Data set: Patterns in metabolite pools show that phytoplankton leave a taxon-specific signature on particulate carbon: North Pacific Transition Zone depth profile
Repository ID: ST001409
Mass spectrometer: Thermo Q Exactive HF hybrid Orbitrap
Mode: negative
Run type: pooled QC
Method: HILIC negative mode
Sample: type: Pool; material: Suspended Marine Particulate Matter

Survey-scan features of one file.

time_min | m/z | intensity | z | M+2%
2.41 | 136.051 | 1.3e5 | - | -
2.41 | 159.067 | 1.0e5 | - | -
2.44 | 256.086 | 2.0e5 | - | -
2.49 | 157.015 | 1.1e5 | - | -
2.51 | 250.037 | 1.5e5 | - | -
2.54 | 79.956 | 1.3e5 | - | -
2.55 | 60.975 | 1.9e5 | - | -
2.60 | 105.045 | 1.6e5 | - | -
2.60 | 134.035 | 1.5e5 | - | -
2.63 | 227.575 | 2.4e5 | - | -
2.63 | 196.867 | 2.1e5 | - | -
2.63 | 100.039 | 1.2e5 | - | -
2.63 | 150.067 | 9.7e4 | - | -
2.64 | 82.029 | 2.4e5 | - | -
2.64 | 81.045 | 1.5e5 | - | -
2.64 | 98.024 | 1.4e5 | - | -
2.66 | 60.979 | 1.8e5 | - | -
2.67 | 238.109 | 1.5e5 | - | -
2.73 | 104.042 | 1.3e5 | - | -
2.75 | 61.037 | 1.5e5 | - | -
2.75 | 95.024 | 1.4e5 | - | -
2.75 | 117.018 | 1.1e5 | - | -
2.76 | 92.024 | 1.5e5 | - | -
2.76 | 328.906 | 1.2e5 | - | -
2.76 | 112.998 | 9.6e4 | - | -
2.79 | 145.051 | 3.9e5 | - | -
2.79 | 120.056 | 2.9e5 | - | -
2.79 | 157.051 | 2.6e5 | - | -
2.79 | 134.035 | 2.4e5 | - | -
2.79 | 123.055 | 1.7e5 | - | -
2.81 | 121.029 | 4.1e5 | - | -
2.81 | 213.073 | 1.4e5 | - | -
2.81 | 151.039 | 1.2e5 | - | -
2.81 | 127.896 | 9.9e4 | - | -
2.82 | 154.087 | 1.6e5 | - | -
2.84 | 226.054 | 1.2e5 | - | -
2.85 | 86.024 | 2.0e5 | - | -
2.85 | 210.059 | 1.1e5 | - | -
2.87 | 129.055 | 1.6e5 | - | -
2.89 | 61.036 | 3.5e5 | - | -
